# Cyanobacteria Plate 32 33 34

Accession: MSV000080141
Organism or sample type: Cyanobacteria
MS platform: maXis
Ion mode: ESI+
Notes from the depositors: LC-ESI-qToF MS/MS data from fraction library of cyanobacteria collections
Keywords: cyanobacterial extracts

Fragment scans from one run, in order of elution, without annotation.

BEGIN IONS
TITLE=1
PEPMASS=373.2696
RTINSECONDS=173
100.1118 556
101.1180 107
114.1258 140
120.0787 127
128.0689 189
138.0912 512
152.0516 120
153.0404 89
154.1242 85
166.0775 88
170.1190 203
171.1196 106
188.0522 106
199.1794 133
225.1250 94
227.1778 157
245.1995 159
373.2683 999
END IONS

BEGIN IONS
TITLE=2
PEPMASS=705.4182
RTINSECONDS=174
114.1280 641
115.1295 52
145.0985 51
159.1206 32
160.1324 94
207.1139 122
208.0964 102
319.1444 108
341.2759 92
349.1487 35
369.2780 36
703.2675 33
705.4175 999
END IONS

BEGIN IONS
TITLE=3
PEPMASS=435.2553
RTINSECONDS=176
95.0478 99
105.0704 57
109.0917 53
114.1278 125
120.0649 48
133.1007 57
143.0867 84
155.0775 50
165.0686 50
172.0886 57
189.0539 86
191.0724 50
394.2456 67
417.2047 49
433.1270 62
433.2749 75
435.2532 999
END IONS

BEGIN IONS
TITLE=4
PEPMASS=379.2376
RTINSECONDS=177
100.1121 109
138.0908 165
140.1068 65
154.1227 53
170.1169 307
171.1202 47
172.1322 54
185.1647 148
188.0529 999
189.0557 122
190.0507 48
205.0791 290
213.1593 117
273.1608 53
363.2234 166
363.7256 68
374.1906 51
379.2372 795
END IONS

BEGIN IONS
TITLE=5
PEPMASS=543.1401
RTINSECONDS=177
107.0470 69
183.0055 89
195.0041 89
196.0096 207
197.0206 97
210.0147 94
212.0302 191
295.0806 142
311.0967 73
320.0910 100
341.0865 290
355.0908 67
357.1022 81
464.1546 563
465.1557 211
466.1540 108
496.1450 68
543.1398 999
END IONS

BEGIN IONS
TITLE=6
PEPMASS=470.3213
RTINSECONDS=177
113.0586 252
130.0858 165
152.0473 423
153.0559 115
188.0515 173
200.1651 257
228.1580 161
239.1464 114
243.1685 118
261.1318 116
288.1383 156
305.2131 120
313.2461 260
314.2552 154
341.2407 292
357.2345 205
379.2356 140
470.3210 999
END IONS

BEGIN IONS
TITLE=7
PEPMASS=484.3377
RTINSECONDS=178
100.1121 258
101.1156 17
113.0584 16
130.0846 11
146.1161 27
182.1533 11
188.0518 18
196.1703 9
242.1742 22
243.1721 12
315.1960 10
327.2610 24
355.2572 61
356.2606 14
379.2374 12
379.7384 11
482.2289 15
484.3375 999
END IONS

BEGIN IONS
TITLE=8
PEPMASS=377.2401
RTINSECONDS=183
124.0741 71
154.0686 77
154.1221 97
170.1200 107
171.1479 229
185.1638 399
188.0521 999
189.0562 107
199.1433 90
205.0778 294
206.0868 123
213.1576 75
273.1588 120
280.1692 284
360.1738 107
363.2224 347
363.7313 77
364.2320 69
END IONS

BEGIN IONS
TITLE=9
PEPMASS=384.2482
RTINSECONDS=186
100.1116 114
124.0762 33
138.0915 95
154.1224 128
170.1170 144
185.1653 209
186.1494 69
188.0531 999
189.0558 94
190.0505 29
205.0797 357
206.0815 62
213.1592 170
280.1700 105
370.2329 231
370.7337 74
371.2339 35
374.1885 56
END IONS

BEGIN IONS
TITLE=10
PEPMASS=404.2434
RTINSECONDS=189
114.1283 633
115.1303 148
138.0908 236
154.1227 238
155.1174 496
170.1172 598
171.1198 109
186.1480 199
188.0527 999
189.0561 186
190.0501 142
205.0797 157
237.1595 215
390.7456 112
401.2649 171
401.7647 320
402.2649 250
404.2431 107
END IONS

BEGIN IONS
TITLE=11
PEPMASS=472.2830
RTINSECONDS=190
135.0196 67
135.0804 83
152.0477 264
155.0855 53
183.1834 77
188.0513 112
278.1128 95
304.1343 235
306.1266 49
385.0729 59
393.2527 74
393.7480 45
438.2782 82
452.2486 60
454.2660 59
456.2845 44
470.2067 70
472.2843 999
END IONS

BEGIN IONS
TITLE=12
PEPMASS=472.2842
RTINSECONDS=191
105.0692 36
109.0999 32
152.0487 189
154.1258 35
161.1344 39
170.0278 33
185.0966 32
188.0513 106
218.0961 51
220.1170 45
234.0930 85
249.1128 75
256.1327 52
278.1113 56
304.1395 105
470.1956 47
470.2614 51
472.2843 999
END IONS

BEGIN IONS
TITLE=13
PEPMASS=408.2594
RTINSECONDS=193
114.1274 408
138.0905 266
154.1219 202
155.1173 352
156.1209 79
158.1167 164
170.1175 416
171.1207 79
186.1485 142
188.0530 999
189.0547 103
190.0482 62
205.0786 122
220.1683 80
237.1635 112
376.2290 69
392.2447 89
408.2587 737
END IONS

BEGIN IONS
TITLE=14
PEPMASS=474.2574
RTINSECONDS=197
112.1121 70
120.0430 63
152.0493 53
188.0583 45
205.0824 66
247.1087 53
310.2375 50
347.1872 58
360.1879 54
361.1817 76
439.2178 52
465.7520 43
471.2212 46
472.2786 144
474.2567 999
END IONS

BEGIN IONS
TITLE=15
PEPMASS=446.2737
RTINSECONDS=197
100.1124 163
107.0485 909
138.0906 180
154.1218 172
170.1162 414
188.0528 694
189.0549 182
191.0753 72
205.0796 177
214.1480 106
342.1644 82
377.7437 87
393.2533 999
393.7543 320
394.2520 195
394.7504 72
428.1858 74
446.2733 117
END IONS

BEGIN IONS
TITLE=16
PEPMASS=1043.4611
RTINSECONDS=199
150.0899 85
154.1211 52
181.1345 69
243.1121 90
466.1301 51
538.6995 77
559.2452 87
660.2961 108
926.3779 71
928.3711 51
1021.4238 54
1027.4502 61
1043.4615 999
END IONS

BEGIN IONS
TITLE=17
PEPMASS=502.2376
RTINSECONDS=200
150.0906 999
151.0926 264
160.0527 251
170.0949 613
171.1004 152
280.1644 156
298.1573 167
374.7332 208
385.6999 165
386.2036 151
399.7024 469
400.2033 344
400.7024 205
401.1987 189
413.6938 217
467.2034 168
487.2469 157
488.2459 194
END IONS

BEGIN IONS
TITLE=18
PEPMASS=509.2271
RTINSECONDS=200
136.1141 99
150.0928 87
161.1343 82
170.0983 170
200.0747 94
209.9836 86
210.9823 70
215.1195 65
228.0006 65
229.9968 64
322.2362 99
323.2385 98
358.7193 111
367.7242 87
368.2227 65
400.1985 73
507.2149 80
509.2280 999
END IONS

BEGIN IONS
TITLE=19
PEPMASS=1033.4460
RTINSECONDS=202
153.1390 261
170.1177 137
181.1331 999
182.1367 134
209.1288 791
210.1306 128
228.0020 328
229.9996 326
268.1290 314
271.1630 120
292.1638 181
437.2383 161
464.1169 272
465.1208 149
466.1154 307
467.1187 143
1031.4437 355
1033.4424 435
END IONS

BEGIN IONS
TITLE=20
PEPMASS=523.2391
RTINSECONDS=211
136.1108 104
156.1362 111
164.1068 82
167.0832 97
170.1152 158
184.1331 82
223.9977 421
228.0035 300
229.9989 207
268.1253 118
322.2353 372
374.7338 125
388.7268 106
395.7373 115
502.7237 92
516.2252 113
517.7235 87
523.2446 999
END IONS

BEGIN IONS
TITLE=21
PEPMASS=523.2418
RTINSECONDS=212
105.0690 58
121.0623 61
136.1115 72
167.0783 77
170.1166 79
179.0796 73
181.1332 83
223.9988 256
228.0011 231
230.0004 110
250.1191 59
322.2358 138
354.0436 62
374.7367 125
375.2239 65
381.7431 80
516.7333 63
523.2449 999
END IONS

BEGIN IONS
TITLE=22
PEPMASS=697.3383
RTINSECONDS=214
201.0717 41
293.1551 36
405.2137 34
406.2437 47
422.2522 53
535.2838 304
536.2893 86
680.4335 34
682.4436 62
697.3373 999
END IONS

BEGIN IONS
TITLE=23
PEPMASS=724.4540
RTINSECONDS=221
315.0834 55
351.2592 69
368.2180 85
437.2424 200
438.2361 50
438.2659 65
446.2960 67
462.2779 74
480.2885 102
637.4238 154
638.4244 52
662.4548 51
680.4609 436
681.4656 138
682.4572 56
702.4719 110
703.4828 68
724.4554 999
END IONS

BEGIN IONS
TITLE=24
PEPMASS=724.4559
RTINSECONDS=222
351.2612 45
358.0669 43
368.2246 55
395.2276 86
437.2419 134
438.2417 68
446.2988 65
462.2701 78
480.2867 69
637.4254 189
638.4243 108
680.4658 342
681.4669 156
682.4662 82
702.4690 74
703.4734 41
722.4408 40
724.4565 999
END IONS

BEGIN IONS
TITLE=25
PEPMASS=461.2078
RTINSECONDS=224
176.0143 117
331.1243 57
403.2154 81
458.2826 71
461.2073 999
END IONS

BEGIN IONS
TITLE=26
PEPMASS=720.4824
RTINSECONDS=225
115.0860 264
157.0956 138
276.2305 130
294.2420 300
295.2456 80
303.2378 73
321.2528 270
322.2570 148
339.2633 335
546.4329 75
563.4377 175
581.4515 250
599.4624 566
600.4670 284
601.4631 70
680.4568 89
702.4744 234
720.4831 999
END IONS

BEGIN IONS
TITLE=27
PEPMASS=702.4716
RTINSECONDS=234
132.0093 71
201.0689 267
207.1739 75
227.0497 135
244.0754 94
276.2294 104
310.2418 69
407.2377 117
424.2618 149
425.2486 103
437.1926 72
442.2735 140
648.4409 102
682.4440 111
683.4407 69
684.4550 161
700.4543 724
702.4707 999
END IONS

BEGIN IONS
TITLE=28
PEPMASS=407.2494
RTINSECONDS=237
128.1067 717
129.1106 103
138.0915 105
154.1220 308
156.1011 841
170.1180 189
186.1465 79
188.0524 999
189.0546 224
205.0784 391
206.0826 72
255.1685 103
260.1617 85
374.1893 90
391.2376 146
391.7390 84
393.2517 101
398.2461 127
END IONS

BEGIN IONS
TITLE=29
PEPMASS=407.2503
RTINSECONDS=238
123.0801 50
128.1070 814
138.0910 116
154.1215 158
156.1013 600
157.1053 83
170.1176 121
186.1500 85
188.0526 999
189.0557 165
205.0787 304
206.0849 63
227.1747 62
255.1682 91
260.1644 61
391.2354 292
391.7395 128
393.2504 84
END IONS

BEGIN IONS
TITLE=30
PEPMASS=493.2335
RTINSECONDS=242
149.1330 35
188.0531 87
209.9818 173
223.1673 69
266.2537 66
288.1873 50
306.2427 58
339.2114 38
357.1981 63
417.2208 35
491.2729 35
493.2325 999
END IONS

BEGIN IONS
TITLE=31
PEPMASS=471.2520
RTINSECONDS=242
109.1014 49
110.0675 43
121.0997 47
137.0963 45
188.0005 99
189.1593 64
266.2476 999
267.2517 237
284.2585 62
453.2424 151
454.2405 151
471.2541 44
END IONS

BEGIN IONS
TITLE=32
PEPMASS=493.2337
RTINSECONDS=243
105.0701 46
135.0732 88
209.9832 203
210.9838 68
275.1253 46
306.2399 137
337.1096 50
493.2323 999
END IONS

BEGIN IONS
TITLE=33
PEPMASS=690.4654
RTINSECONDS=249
327.1899 47
334.2328 101
335.2329 52
343.1250 44
359.2728 70
362.2314 61
403.2607 121
448.2827 38
575.4422 56
576.4416 46
603.4318 59
646.4680 58
690.4667 999
END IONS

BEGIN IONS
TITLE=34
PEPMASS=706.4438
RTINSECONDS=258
350.2114 45
419.2320 63
428.2912 40
444.2638 70
445.2680 26
462.2780 40
465.2550 26
506.2585 22
572.2007 21
575.4384 22
619.4163 57
646.2399 45
648.2228 30
655.2121 28
662.4625 118
663.4521 23
704.4279 108
706.4445 999
END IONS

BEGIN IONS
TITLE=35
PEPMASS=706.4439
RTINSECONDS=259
331.2384 12
333.2477 22
350.2109 30
351.2066 13
361.7057 15
419.2332 51
420.2359 19
428.2854 17
444.2660 20
506.2595 40
619.4075 58
620.4192 20
662.4504 98
663.4526 36
664.4561 15
703.4355 18
704.4371 18
706.4455 999
END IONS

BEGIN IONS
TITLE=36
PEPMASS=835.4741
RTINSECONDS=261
134.0955 59
142.0850 74
183.1127 49
200.1645 160
201.1240 71
228.1601 119
296.1961 44
314.2057 113
341.2424 693
342.2450 115
428.2815 44
581.3046 56
606.3849 71
640.4440 49
654.4446 111
655.4439 55
815.5319 49
835.4755 999
END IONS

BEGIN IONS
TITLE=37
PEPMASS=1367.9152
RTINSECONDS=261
648.4406 49
666.4475 88
667.4365 65
668.4540 29
684.4608 999
685.4628 462
685.6032 27
686.4642 215
687.4611 38
END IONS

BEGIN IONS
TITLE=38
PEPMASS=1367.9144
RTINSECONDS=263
648.4401 34
649.4357 13
650.4384 10
666.4482 96
667.4537 35
668.4514 16
684.4618 999
685.4646 432
686.4648 118
687.4633 25
END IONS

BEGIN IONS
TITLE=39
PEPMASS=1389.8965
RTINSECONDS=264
538.2029 19
666.4429 15
684.4608 40
685.4696 29
703.4355 56
703.9406 28
704.4266 27
704.9349 13
705.4329 27
706.4434 999
706.9377 14
707.4435 516
708.4471 173
709.4474 35
710.4517 14
722.3972 15
738.3824 13
END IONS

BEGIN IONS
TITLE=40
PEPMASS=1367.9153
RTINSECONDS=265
648.4363 20
649.4477 17
666.4500 124
667.4563 35
668.4543 15
684.4626 999
685.4646 405
686.4631 124
687.4645 43
END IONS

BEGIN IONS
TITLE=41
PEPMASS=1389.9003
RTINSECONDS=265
666.4572 21
684.4552 23
685.4592 59
703.8163 18
703.9361 37
706.4425 999
706.5939 27
707.4448 360
708.4448 113
709.4471 36
711.2318 22
END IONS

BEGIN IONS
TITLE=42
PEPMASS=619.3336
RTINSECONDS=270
123.0785 560
137.0454 999
289.9475 330
331.9469 342
393.9693 393
414.9558 280
415.9653 354
455.9964 350
475.9888 315
519.2542 249
539.9976 400
558.0300 521
601.3253 295
619.3296 894
END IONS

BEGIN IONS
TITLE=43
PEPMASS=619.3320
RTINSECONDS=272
121.0601 539
137.0449 661
179.1475 344
311.9402 523
351.9517 433
371.9562 344
393.9757 703
395.9558 365
413.9732 465
455.9845 444
475.9951 555
477.9948 523
539.9964 999
558.0121 840
END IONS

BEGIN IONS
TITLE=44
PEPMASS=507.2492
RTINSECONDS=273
223.9982 186
306.2411 100
307.2445 50
337.2630 40
361.6957 59
405.1632 51
447.1402 54
447.1696 63
463.2006 55
465.1647 62
507.2489 999
END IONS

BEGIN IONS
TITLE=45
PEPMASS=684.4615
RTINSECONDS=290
149.0742 72
167.0830 87
184.0439 109
201.0681 235
205.1578 67
227.0485 185
276.2304 202
293.2299 85
407.2376 260
423.2287 97
424.2617 133
442.2728 90
630.4249 93
646.4211 108
664.4333 69
666.4547 137
682.4436 390
684.4592 999
END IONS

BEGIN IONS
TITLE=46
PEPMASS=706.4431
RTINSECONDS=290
350.2097 53
417.2187 81
419.2345 74
444.2677 52
462.2756 61
619.4095 147
620.4230 55
626.4291 69
660.4307 68
661.4428 60
662.4529 210
664.4730 43
704.4265 571
706.4421 999
END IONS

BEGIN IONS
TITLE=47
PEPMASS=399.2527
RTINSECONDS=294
120.0779 94
138.0905 310
154.1209 88
170.1180 429
183.1857 485
184.1866 126
188.0525 999
189.0541 230
205.0769 244
206.0818 91
211.1793 138
214.1442 103
239.1752 418
297.2179 99
383.2379 281
383.2868 118
383.7400 245
399.2506 565
END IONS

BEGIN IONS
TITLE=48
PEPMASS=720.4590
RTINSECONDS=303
364.2293 33
433.2553 55
434.2511 36
458.2829 26
520.2865 81
521.3031 25
633.4239 64
634.4289 50
635.4293 34
658.4711 22
676.4695 85
678.4647 24
720.4578 999
END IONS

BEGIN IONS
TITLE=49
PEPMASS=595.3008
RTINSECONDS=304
223.9987 127
276.1888 61
337.2657 69
338.1251 54
394.2871 236
395.2956 54
595.3026 999
END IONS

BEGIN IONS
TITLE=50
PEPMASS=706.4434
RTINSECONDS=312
333.2507 29
350.2114 33
419.2321 98
420.2369 28
428.2902 37
444.2686 62
445.2648 29
480.2840 44
481.2984 26
619.4104 114
620.4145 79
644.4520 28
662.4534 301
663.4561 131
664.4579 42
678.4380 24
703.3938 31
706.4448 999
END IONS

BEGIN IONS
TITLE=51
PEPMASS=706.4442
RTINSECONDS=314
333.2484 31
350.2121 35
371.1632 24
402.2489 30
402.2817 23
403.2356 26
419.2372 81
420.2316 32
428.2974 36
444.2652 33
445.2627 23
619.4108 110
620.4128 35
644.4470 42
662.4539 252
663.4573 109
664.4585 25
706.4446 999
END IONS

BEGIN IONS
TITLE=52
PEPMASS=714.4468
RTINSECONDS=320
371.1620 247
372.1684 128
373.1613 66
389.1658 68
710.4860 62
711.4796 64
714.4456 999
END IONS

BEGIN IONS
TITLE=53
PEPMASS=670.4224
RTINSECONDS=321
199.0938 38
259.1109 26
271.1532 33
371.1594 32
419.2261 37
435.2368 34
667.4705 25
670.4220 999
END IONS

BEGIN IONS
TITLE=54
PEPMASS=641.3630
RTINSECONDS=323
639.2338 85
641.3632 999
END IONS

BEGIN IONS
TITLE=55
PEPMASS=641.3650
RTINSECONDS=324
597.3346 80
639.2352 43
641.3651 999
END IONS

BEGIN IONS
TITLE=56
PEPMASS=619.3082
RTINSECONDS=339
121.0625 199
147.0802 515
149.0982 171
165.0907 286
233.1888 541
277.2126 234
290.9262 329
334.2493 193
393.9753 242
415.9678 302
477.9915 332
491.2812 267
499.3661 359
540.0026 825
558.0173 414
603.4102 193
604.4022 468
619.3099 999
END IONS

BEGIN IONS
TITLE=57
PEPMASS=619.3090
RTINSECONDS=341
121.0630 440
133.0847 502
147.0822 365
165.0906 358
209.1191 235
233.1904 497
269.9360 243
277.2158 307
393.9688 375
413.9754 223
455.9896 346
477.9872 276
499.3571 269
540.0050 593
558.0123 279
603.4069 454
604.4031 329
619.3044 999
END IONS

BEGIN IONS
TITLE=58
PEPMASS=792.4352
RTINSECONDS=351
549.2825 54
581.3132 133
582.3228 82
792.4329 999
END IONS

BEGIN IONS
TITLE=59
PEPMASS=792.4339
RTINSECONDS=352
313.2720 24
339.1964 35
402.2487 21
492.2128 23
549.2820 51
550.2898 45
581.3154 176
582.3195 77
583.3139 67
792.4338 999
END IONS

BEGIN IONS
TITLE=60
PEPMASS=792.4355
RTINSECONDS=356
218.1507 8
466.1794 6
474.2885 6
530.3480 6
532.3359 9
549.2867 41
550.2853 18
551.2802 9
581.3142 93
582.3163 43
583.3120 7
792.4348 999
END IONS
